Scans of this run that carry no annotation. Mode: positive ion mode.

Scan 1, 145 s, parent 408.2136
105.0295; 117
110.0297; 140
122.0327; 255
123.0412; 295
124.0443; 138
128.0335; 136
131.0491; 179
135.0451; 162
137.0240; 123
137.0612; 111
145.0665; 190
149.0632; 173
151.0439; 135
152.0402; 118
158.0513; 173
161.0641; 137
163.0438; 148
170.0523; 479
171.0520; 111
173.0417; 176
243.1156; 113
265.0919; 125
362.2183; 188
390.2117; 168
391.1930; 119
406.2069; 350
406.2498; 198
408.2183; 999

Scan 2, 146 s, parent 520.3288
81.0235; 33
87.0000; 91
89.0155; 805
99.0393; 43
102.9980; 127
107.0321; 32
122.0337; 92
123.0413; 69
124.0480; 29
131.0336; 44
133.0504; 999
134.0528; 78
141.0187; 24
157.0568; 30
161.0677; 31
163.0676; 26
173.0408; 42
175.0690; 53
177.0828; 353
178.0866; 31
219.0967; 33
221.1156; 68
239.1261; 24
249.1080; 34
279.0753; 81
503.2988; 99
504.3077; 28
518.2537; 155

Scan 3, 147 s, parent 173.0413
76.9922; 21
95.0066; 22
104.0085; 420
105.0083; 34
128.0130; 332
129.0157; 43
145.0422; 76
155.0285; 999
156.0314; 126
173.0415; 228

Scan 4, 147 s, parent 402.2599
89.0158; 574
103.0343; 752
107.0084; 160
109.0246; 113
121.0270; 98
122.0338; 364
123.0410; 231
124.0494; 96
133.0513; 593
134.0608; 365
135.0448; 746
136.0461; 147
142.0491; 98
145.0632; 106
147.0679; 257
153.0584; 111
161.0656; 110
165.0607; 114
173.0400; 148
177.0842; 249
209.1105; 115
237.1125; 196
239.1283; 227
249.1136; 100
267.1255; 999
400.1791; 155
400.2404; 229
402.2559; 155

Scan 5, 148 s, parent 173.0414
95.0063; 35
104.0087; 365
105.0085; 43
128.0132; 353
129.0164; 31
145.0423; 80
155.0283; 999
156.0314; 112
173.0414; 228

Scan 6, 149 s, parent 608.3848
86.9994; 86
89.0158; 583
102.9978; 150
123.0419; 32
131.0344; 52
133.0505; 999
134.0530; 97
147.0326; 44
157.0526; 55
159.0809; 31
160.0099; 49
163.0705; 28
173.0418; 103
175.0693; 39
177.0835; 478
178.0876; 47
221.1167; 49
243.0684; 34
245.1162; 27
257.1123; 34
281.0912; 36
283.1577; 34
331.0976; 105
371.2135; 32
591.3604; 99
592.3633; 32
606.3106; 57
608.3819; 57

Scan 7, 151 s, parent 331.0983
106.0256; 52
131.0506; 48
144.0151; 56
162.0244; 62
189.0386; 115
201.0766; 49
203.0570; 60
211.0607; 114
212.0770; 49
215.0570; 205
215.0921; 80
229.0743; 168
243.0470; 52
243.0910; 74
244.0452; 216
245.0493; 48
257.0730; 192
257.1074; 125
267.0946; 73
271.0886; 102
275.1201; 59
285.1050; 222
295.0912; 64
303.1187; 50
313.1045; 229
316.0731; 296
317.0764; 45
331.1006; 999

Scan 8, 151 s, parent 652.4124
87.0005; 137
89.0153; 280
102.9963; 75
122.0360; 165
123.0424; 99
133.0501; 633
134.0505; 76
135.0446; 103
147.0470; 68
151.0438; 115
160.0111; 999
161.0147; 162
164.0368; 71
175.0658; 108
177.0830; 267
182.0512; 72
191.0547; 127
221.1151; 98
257.1065; 157
274.0870; 114
283.1568; 75
331.1150; 393
332.1235; 96
350.1047; 97
373.1280; 121
635.3878; 83
637.2311; 76
650.3350; 127

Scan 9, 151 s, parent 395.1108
89.0158; 206
105.0289; 76
110.0325; 181
123.0420; 455
124.0485; 262
133.0510; 168
135.0455; 94
143.0517; 79
144.0164; 74
145.0672; 85
147.0829; 82
149.0629; 79
151.0417; 74
157.0683; 103
161.0667; 96
177.0845; 77
182.0211; 999
199.0829; 82
202.0828; 75
221.1161; 77
225.1025; 80
239.1234; 78
248.0756; 198
253.0928; 113
266.0883; 800
283.1170; 76
393.1901; 94
393.2311; 72

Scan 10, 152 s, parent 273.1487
74.0131; 25
83.9996; 66
102.0138; 121
105.0294; 26
107.0455; 30
109.0610; 28
116.0318; 278
117.0335; 25
119.0476; 31
121.0625; 33
123.0428; 36
128.0286; 25
131.0492; 28
133.0655; 27
135.0442; 49
137.0612; 33
143.0522; 28
159.0565; 27
159.0851; 28
162.0457; 36
177.0974; 25
183.0540; 24
185.0587; 30
213.0556; 30
214.1565; 193
271.1290; 30
271.1620; 31
273.1494; 999

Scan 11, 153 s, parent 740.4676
86.9992; 141
89.0154; 390
102.9973; 166
122.0339; 219
133.0512; 999
145.0668; 135
177.0825; 481
185.0677; 156
194.0558; 206
221.1144; 200
257.1119; 139
261.1290; 175
267.1272; 139
269.0739; 170
283.1556; 150
291.1549; 194
295.1162; 144
301.0990; 291
303.1168; 307
304.1414; 137
309.1292; 256
325.1050; 426
343.1135; 169
361.1242; 213
375.1483; 155
425.1884; 142
737.4019; 143
738.3900; 205

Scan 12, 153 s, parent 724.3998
86.9994; 155
89.0154; 168
102.9982; 999
106.0249; 103
123.0412; 173
125.0217; 95
131.0354; 141
133.0509; 549
147.0324; 261
167.0716; 112
175.0801; 102
177.0817; 186
191.0652; 129
207.1023; 139
235.0970; 119
243.0639; 93
244.0722; 95
267.1233; 96
273.1012; 96
294.1079; 105
301.1026; 96
309.1503; 116
331.1104; 105
343.1166; 96
361.1303; 120
722.3877; 130
722.4512; 252
724.4096; 223

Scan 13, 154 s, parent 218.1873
70.0163; 37
79.0078; 10
88.0315; 229
91.0110; 14
95.0425; 12
102.0499; 79
105.0296; 18
106.0454; 176
107.0089; 29
107.0489; 11
117.0337; 10
128.0253; 11
129.0317; 13
131.0123; 10
131.0475; 10
135.0086; 11
135.0453; 57
145.0670; 9
148.9922; 20
156.1436; 26
158.9901; 12
159.0506; 9
174.1546; 52
175.1608; 9
177.0641; 12
200.1753; 273
201.1796; 40
218.1877; 999

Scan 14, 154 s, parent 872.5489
86.9995; 144
89.0158; 471
90.0212; 39
93.0115; 73
117.0523; 39
131.0351; 105
133.0506; 999
134.0535; 106
160.0122; 66
175.0670; 79
177.0832; 533
219.0991; 58
221.1152; 170
295.1136; 275
296.1168; 62
309.1720; 44
325.1053; 43
343.1163; 204
353.2008; 45
417.1574; 105
435.1679; 112
436.1725; 48
457.1495; 91
472.1723; 61
855.5180; 114
856.5243; 60
857.5280; 53
872.5518; 263

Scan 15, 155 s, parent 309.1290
105.0296; 246
109.0597; 118
119.0466; 173
122.0218; 236
131.0489; 216
133.0648; 247
135.0458; 999
136.0468; 170
138.0568; 178
141.0564; 129
143.0527; 212
145.0680; 249
147.0471; 146
147.0844; 157
149.0271; 129
149.0639; 136
150.0218; 181
157.0689; 253
158.0496; 225
159.0869; 235
160.0466; 146
161.0643; 188
171.0866; 144
173.0648; 122
173.1034; 121
175.0832; 125
189.1011; 132
307.1346; 121

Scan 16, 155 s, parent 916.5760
87.0001; 73
89.0161; 448
113.0215; 28
117.0523; 34
131.0336; 110
133.0506; 999
134.0534; 54
159.0726; 29
175.0666; 99
177.0838; 534
178.0872; 44
219.0983; 35
221.1149; 55
265.1469; 56
295.1121; 112
309.1767; 50
313.1295; 30
325.1064; 29
327.1902; 40
353.2055; 35
397.2322; 33
435.1670; 40
441.2654; 34
472.1735; 30
529.3203; 38
899.5459; 92
900.5566; 69
916.5775; 234

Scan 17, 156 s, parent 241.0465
91.0121; 178
93.0285; 155
97.0215; 151
105.0291; 344
107.0457; 216
109.0612; 327
111.0394; 291
119.0470; 348
121.0266; 275
121.0617; 196
123.0425; 485
123.0796; 194
130.0312; 179
133.0656; 287
135.0447; 195
137.0608; 280
139.0412; 218
145.0416; 441
147.0847; 170
148.9909; 194
159.0873; 158
165.0609; 170
170.0426; 407
172.0557; 980
177.0986; 179
197.0476; 181
198.0412; 999
216.0521; 414

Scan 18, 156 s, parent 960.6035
86.9990; 180
89.0161; 278
102.9996; 99
131.0388; 117
133.0500; 999
160.0113; 132
175.0663; 93
177.0832; 426
221.1153; 109
249.1095; 101
257.1105; 129
289.1396; 120
295.1118; 344
305.1070; 99
325.1067; 264
369.0996; 109
369.1768; 90
373.1288; 147
387.1490; 87
389.1457; 87
415.1369; 115
438.2270; 99
447.1823; 119
453.2232; 86
468.1766; 100
479.1758; 209
491.2198; 124
528.1947; 91

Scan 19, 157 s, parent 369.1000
80.9987; 80
86.9819; 112
99.9982; 68
102.9979; 118
107.0094; 151
113.9983; 405
122.0337; 250
123.0425; 87
128.0166; 795
129.0203; 85
136.0419; 103
136.9987; 74
141.0573; 144
145.0674; 66
146.0262; 75
157.0690; 63
159.0869; 75
160.0116; 999
163.0813; 67
174.0294; 436
193.0700; 438
219.1498; 178
229.0423; 96
279.0999; 226
294.1521; 99
325.1091; 91
350.2206; 149
353.1485; 332

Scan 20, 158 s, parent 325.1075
80.9989; 53
85.9613; 33
86.9814; 96
91.0105; 79
95.0070; 33
99.9988; 103
101.9958; 34
107.0089; 208
112.9900; 47
119.0476; 42
128.0164; 999
129.0194; 79
131.0488; 37
133.0666; 41
135.0450; 39
136.0414; 60
145.0690; 32
146.0301; 53
151.0528; 47
163.0814; 31
174.0291; 425
175.0323; 34
178.0570; 43
193.0702; 372
194.0742; 35
233.1427; 49
279.0984; 199
325.1088; 80

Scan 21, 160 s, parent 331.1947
93.0274; 14
105.0294; 20
107.0451; 14
109.0250; 15
123.0432; 17
131.0499; 14
133.0659; 20
135.0462; 14
143.0526; 15
145.0679; 19
147.0822; 12
149.0268; 28
151.0436; 12
157.0691; 23
159.0859; 31
161.0663; 13
173.0673; 15
189.0647; 14
197.1080; 13
199.0846; 15
213.0685; 15
227.0860; 12
255.0904; 21
269.1374; 15
273.0933; 21
311.1479; 12
329.1794; 122
331.1954; 999

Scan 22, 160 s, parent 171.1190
68.9823; 28
71.9966; 999
72.9996; 57
79.0072; 41
80.0050; 49
83.0395; 188
89.0276; 202
91.0101; 39
95.0423; 43
104.0091; 37
105.0293; 45
109.0280; 29
111.0043; 46
116.0178; 45
123.0414; 31
125.9733; 43
128.0218; 95
129.0343; 47
141.0388; 29
143.0495; 37
145.0405; 37
146.0257; 29
152.0291; 31
155.0286; 103
156.0616; 62
159.0468; 29
169.1112; 31
171.1204; 266

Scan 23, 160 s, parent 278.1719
84.0365; 68
91.0107; 414
105.0293; 553
106.0328; 70
115.0155; 129
117.0315; 607
118.0355; 64
129.0338; 273
131.0502; 56
141.0355; 86
145.0679; 54
155.0536; 380
178.0481; 268
179.0564; 361
191.0586; 999
192.0639; 243
193.0740; 230
203.0598; 280
204.0679; 287
205.0760; 515
206.0788; 83
217.0776; 95
218.0852; 674
219.0881; 125
231.0935; 71
233.1106; 683
234.1144; 160
278.1729; 410

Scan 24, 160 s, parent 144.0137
70.9464; 25
80.0038; 21
98.9839; 26
111.9821; 379
112.9902; 999
113.9941; 66
114.9858; 29
126.0006; 233
127.0054; 25
144.0138; 261

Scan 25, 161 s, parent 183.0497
76.9925; 36
82.0190; 73
83.0025; 20
86.0156; 29
91.0108; 67
93.0249; 20
95.0096; 38
95.0454; 58
98.9425; 999
100.0318; 21
105.0286; 64
107.0341; 65
109.0614; 21
116.0238; 21
116.9562; 78
118.9994; 21
121.0641; 61
123.0432; 129
123.0793; 32
124.0494; 26
124.9786; 125
126.9784; 37
137.0619; 24
141.0354; 22
153.0393; 32
155.0532; 50
166.0325; 23
167.0398; 34

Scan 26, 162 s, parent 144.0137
70.9478; 22
80.0042; 34
111.9824; 447
112.9902; 999
113.9934; 81
114.9869; 22
126.0006; 234
127.0049; 23
128.0264; 23
144.0143; 300

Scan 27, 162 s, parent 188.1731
70.0177; 48
82.0196; 228
83.0039; 58
83.0252; 52
88.9984; 45
91.0129; 73
100.0342; 50
105.0303; 176
106.0298; 42
115.0145; 156
117.0318; 43
118.0286; 42
120.0413; 52
128.0269; 211
129.0329; 64
130.0359; 56
133.0599; 52
138.0547; 51
143.0491; 73
144.0520; 46
145.0390; 93
145.0671; 71
146.0252; 51
146.0472; 83
147.0614; 64
159.0491; 71
161.0752; 154
186.0840; 999

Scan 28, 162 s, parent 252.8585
93.0021; 48
94.8878; 24
105.0291; 35
107.0453; 33
119.0468; 36
121.0636; 30
131.0490; 25
133.0646; 45
135.0462; 26
137.0585; 23
144.9184; 125
146.9168; 133
147.0855; 21
151.0437; 20
159.0860; 32
161.1006; 20
171.9335; 596
172.9310; 35
173.9316; 598
174.9345; 30
175.0827; 32
175.1200; 25
177.0984; 23
223.8473; 64
225.8456; 121
227.8442; 30
250.8611; 373
252.8587; 999

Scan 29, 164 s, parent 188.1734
76.0295; 92
82.0200; 262
91.0115; 102
100.0337; 65
105.0304; 166
107.0076; 53
115.0155; 143
117.0312; 88
118.0262; 52
120.0444; 41
128.0251; 121
129.0346; 45
130.0398; 51
131.0494; 40
132.0397; 53
133.0662; 58
144.0544; 46
145.0324; 53
145.0674; 57
146.0342; 55
147.0585; 66
161.0276; 60
161.0643; 43
169.0340; 40
171.0549; 47
173.0584; 39
186.0441; 42
186.0856; 999

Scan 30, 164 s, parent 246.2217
70.0160; 48
88.0320; 116
91.0106; 33
93.0273; 28
102.0510; 77
105.0276; 45
106.0458; 92
117.0317; 26
119.0466; 36
128.0274; 26
131.0489; 26
133.0289; 36
133.0646; 20
143.0489; 21
144.0451; 70
147.0444; 26
157.0686; 22
160.0442; 21
162.0602; 30
172.0834; 32
173.0662; 24
184.1772; 25
200.0804; 45
202.1881; 27
228.2097; 212
229.2113; 36
244.1827; 52
246.2218; 999

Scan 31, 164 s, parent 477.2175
89.0168; 375
109.0247; 398
109.0622; 351
121.0273; 699
123.0428; 492
132.0095; 648
133.0290; 542
133.0503; 808
135.0462; 395
145.0686; 418
147.0467; 999
150.0237; 316
151.0426; 327
157.0677; 338
159.0850; 377
161.0653; 705
163.0789; 348
165.0623; 312
167.0623; 335
173.0665; 524
175.0827; 763
177.0613; 378
189.0997; 437
191.0799; 410
252.8603; 360
278.1733; 455
475.2452; 686
477.2109; 318

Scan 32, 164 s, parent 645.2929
188.1741; 22
278.1733; 87
279.1751; 20
313.1030; 173
314.1074; 35
341.1000; 100
355.1169; 21
373.1290; 999
374.1314; 213
375.1347; 31

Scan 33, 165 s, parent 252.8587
91.9948; 29
93.0022; 122
93.0261; 32
94.8901; 35
95.0424; 25
105.0292; 43
107.0449; 37
119.0461; 32
121.0638; 28
123.0421; 31
131.0495; 26
133.0654; 46
135.0453; 24
144.9185; 282
146.9169; 287
147.0841; 28
149.0623; 27
159.0866; 31
171.9338; 999
172.9360; 54
173.9319; 907
174.9338; 28
198.8315; 30
223.8468; 55
225.8468; 116
227.8433; 37
250.8605; 238
252.8593; 636

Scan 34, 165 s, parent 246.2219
70.0175; 33
88.0314; 130
91.0107; 17
102.0494; 48
106.0460; 102
107.0456; 10
115.0162; 10
117.0312; 13
119.0477; 12
129.0352; 10
131.0494; 10
133.0291; 11
142.0397; 9
144.0470; 37
145.0315; 11
145.0681; 11
161.0641; 9
162.0597; 10
172.0838; 14
184.1790; 22
202.1913; 35
214.9947; 9
226.1920; 11
228.2096; 217
229.2115; 17
230.0181; 13
244.1860; 78
246.2222; 999

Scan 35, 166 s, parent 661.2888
106.0250; 70
133.0513; 30
149.0640; 23
245.1409; 30
246.2231; 73
267.0969; 23
271.1258; 52
278.1727; 213
279.1776; 59
293.0754; 50
295.0912; 40
313.1026; 183
314.1064; 43
321.0711; 63
339.0843; 437
340.0888; 92
341.1001; 211
342.1056; 42
355.1118; 25
357.0967; 48
359.1137; 25
371.1125; 41
373.1289; 999
374.1322; 235
375.1334; 35
389.1245; 416
390.1276; 106
658.3906; 23

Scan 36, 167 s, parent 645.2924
168.0350; 22
278.1725; 170
279.1758; 38
313.1033; 175
314.1066; 31
341.1004; 94
342.1038; 22
373.1287; 999
374.1320; 221
375.1364; 27

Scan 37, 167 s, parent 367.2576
93.0270; 394
107.0459; 814
109.0609; 332
111.0417; 426
119.0479; 418
121.0286; 333
121.0640; 427
123.0428; 500
131.0478; 400
133.0283; 512
133.0535; 357
135.0456; 560
137.0602; 415
143.0513; 337
145.0672; 807
147.0473; 428
149.0630; 362
157.0672; 583
159.0487; 614
159.0850; 619
161.0651; 999
173.0668; 656
175.0840; 391
187.0846; 582
189.0990; 372
201.1024; 343
227.1196; 340
351.2050; 355

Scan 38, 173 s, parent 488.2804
86.9998; 207
102.9982; 994
133.0293; 339
147.0469; 210
159.0504; 199
161.0650; 999
173.0662; 388
175.0833; 323
185.0692; 206
187.0838; 418
199.0862; 222
201.1022; 291
215.1193; 232
219.1146; 192
227.1192; 247
245.1328; 673
251.1076; 214
259.1483; 184
263.1439; 208
289.1627; 415
303.1781; 226
321.1925; 482
369.1800; 348
407.2332; 209
435.2299; 201
453.2438; 868
454.2456; 258
463.2264; 183

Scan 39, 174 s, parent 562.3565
89.0154; 74
105.0289; 22
129.0548; 999
130.0588; 83
133.0292; 138
133.0500; 141
159.0487; 37
161.0651; 193
162.0690; 22
173.0668; 21
177.0824; 51
185.0678; 32
187.0839; 37
205.0977; 78
227.1190; 44
245.1334; 116
271.1504; 57
289.1630; 180
290.1675; 34
333.1929; 31
527.3198; 71
528.3198; 20
537.3010; 45

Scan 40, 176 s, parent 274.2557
70.0170; 31
88.0313; 111
89.0361; 6
91.0109; 6
93.0258; 7
95.0435; 11
100.0330; 6
102.0502; 42
105.0284; 9
106.0457; 104
117.0332; 8
119.0472; 14
129.0334; 7
131.0498; 11
133.0289; 8
133.0644; 7
143.0498; 7
145.0674; 10
195.0916; 7
212.2125; 23
227.1205; 7
228.1156; 12
230.2257; 43
243.1179; 7
254.2260; 15
256.2433; 227
257.2483; 33
274.2560; 999

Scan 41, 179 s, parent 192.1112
91.0108; 491
92.0142; 31
109.0248; 179
118.0275; 36
119.0120; 999
120.0156; 80
192.1119; 94

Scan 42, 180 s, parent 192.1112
91.0108; 500
92.0143; 41
109.0250; 177
118.0272; 36
119.0121; 999
120.0157; 75
192.1118; 77

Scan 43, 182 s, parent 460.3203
86.9993; 91
89.0153; 244
102.9980; 203
105.0291; 85
111.0772; 228
121.0272; 811
129.0913; 225
133.0294; 522
133.0503; 396
135.0456; 269
147.0470; 287
149.0632; 147
161.0649; 501
165.0610; 271
175.0828; 999
176.0858; 142
177.0847; 105
189.0993; 87
201.1022; 127
205.0968; 131
209.0933; 91
219.1148; 339
231.1522; 294
275.1825; 184
315.1657; 90
355.2000; 322
369.2167; 387
370.2188; 89

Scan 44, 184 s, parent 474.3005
86.9991; 185
89.0163; 137
102.9979; 999
121.0269; 240
133.0293; 563
133.0503; 145
135.0451; 306
147.0460; 402
149.0628; 197
161.0649; 607
163.0798; 152
173.0668; 120
175.0828; 899
176.0855; 167
187.0840; 270
189.0997; 253
203.1168; 133
205.0966; 127
219.1145; 357
231.1160; 187
237.1274; 143
251.1449; 393
323.1706; 167
337.1875; 284
355.1621; 113
369.1792; 761
370.1847; 185
383.1962; 565

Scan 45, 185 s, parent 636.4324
86.9995; 87
89.0158; 477
121.0270; 101
131.0347; 93
133.0293; 397
133.0503; 914
147.0470; 198
161.0651; 451
175.0823; 999
176.0859; 133
177.0835; 447
187.0836; 73
201.1016; 200
205.0971; 209
219.1139; 796
220.1175; 113
221.1171; 128
231.1521; 86
245.1322; 74
249.1277; 75
263.1449; 226
275.1822; 125
517.2979; 73
531.3135; 201
545.3304; 462
546.3339; 159
601.3945; 152
636.4329; 248

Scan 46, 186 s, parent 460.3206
86.9990; 83
89.0161; 330
102.9975; 344
105.0294; 122
121.0273; 235
133.0295; 669
133.0500; 423
134.0322; 88
135.0448; 185
147.0471; 348
147.0847; 116
149.0631; 131
159.0492; 101
161.0653; 611
162.0690; 134
173.0664; 127
175.0827; 999
176.0863; 148
177.0855; 77
187.0841; 160
189.1005; 75
201.1006; 132
205.0976; 177
219.1147; 393
229.1360; 116
355.1996; 333
369.2157; 346
370.2182; 100

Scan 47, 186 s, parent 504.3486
86.9994; 145
89.0158; 299
102.9978; 612
105.0290; 91
121.0269; 195
131.0346; 149
133.0289; 650
133.0501; 416
135.0454; 119
147.0469; 455
149.0634; 118
159.0479; 106
161.0651; 732
162.0689; 100
173.0664; 146
175.0825; 999
176.0853; 141
177.0848; 123
187.0845; 190
189.1001; 143
201.1014; 117
205.0977; 161
219.1140; 580
220.1185; 113
229.1364; 171
231.1515; 92
399.2301; 163
413.2452; 166

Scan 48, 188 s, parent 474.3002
86.9993; 142
102.9979; 759
109.0612; 176
127.0751; 191
147.0332; 110
159.0490; 131
161.0648; 226
173.0670; 382
185.0674; 113
186.0773; 112
187.0842; 703
199.0864; 222
200.0934; 123
201.1022; 209
203.1172; 243
213.1074; 126
217.1352; 132
229.1361; 999
230.1390; 177
241.1373; 291
243.1532; 236
273.1670; 418
305.1960; 475
306.1995; 122
369.1795; 134
391.2387; 224
419.2319; 186
437.2463; 160

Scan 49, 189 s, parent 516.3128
86.9994; 205
89.0154; 123
102.9978; 999
109.0613; 173
127.0747; 272
131.0344; 165
133.0498; 202
147.0331; 159
161.0652; 311
171.1081; 159
173.0667; 353
175.0704; 148
187.0842; 476
191.0788; 146
199.0854; 164
201.1014; 131
203.1181; 164
205.0967; 221
213.1058; 178
229.1362; 901
230.1402; 171
235.1096; 136
241.1365; 197
243.1534; 165
255.1551; 132
273.1662; 446
291.1801; 253
349.2243; 240

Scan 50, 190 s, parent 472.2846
86.9994; 274
102.9980; 999
135.0453; 215
144.0134; 227
147.0332; 174
149.0625; 217
161.0647; 578
173.0670; 347
175.0837; 226
179.0775; 193
187.0835; 332
191.0793; 501
205.0963; 491
217.0985; 238
219.1153; 173
223.1108; 145
229.1356; 224
235.1102; 240
237.1275; 421
247.1485; 168
249.1275; 256
259.1507; 169
267.1403; 338
275.1840; 175
291.1784; 301
303.1797; 172
305.1934; 185
323.1718; 171

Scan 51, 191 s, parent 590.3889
89.0158; 421
133.0503; 835
145.0669; 52
147.0466; 89
161.0650; 304
163.0814; 146
173.0665; 264
175.0805; 64
177.0830; 303
191.0800; 431
192.0823; 57
199.0858; 102
205.0971; 480
206.1003; 76
217.0981; 198
221.1143; 69
235.1112; 404
236.1133; 54
237.1261; 76
247.1484; 424
248.1532; 82
273.1658; 139
291.1783; 999
292.1822; 204
335.2089; 125
573.3624; 234
574.3668; 79
590.3915; 89

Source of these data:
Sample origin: Pseudo-nitzschia multistriata
MS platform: impact HD
Preparation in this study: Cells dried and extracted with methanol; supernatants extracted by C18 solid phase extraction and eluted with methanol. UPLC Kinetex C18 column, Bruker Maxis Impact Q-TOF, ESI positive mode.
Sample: material: culture supernatant (exometabolome); extract: methanol; C18 solid phase extraction
Study: Pseudo-nitzschia multistriata
Repository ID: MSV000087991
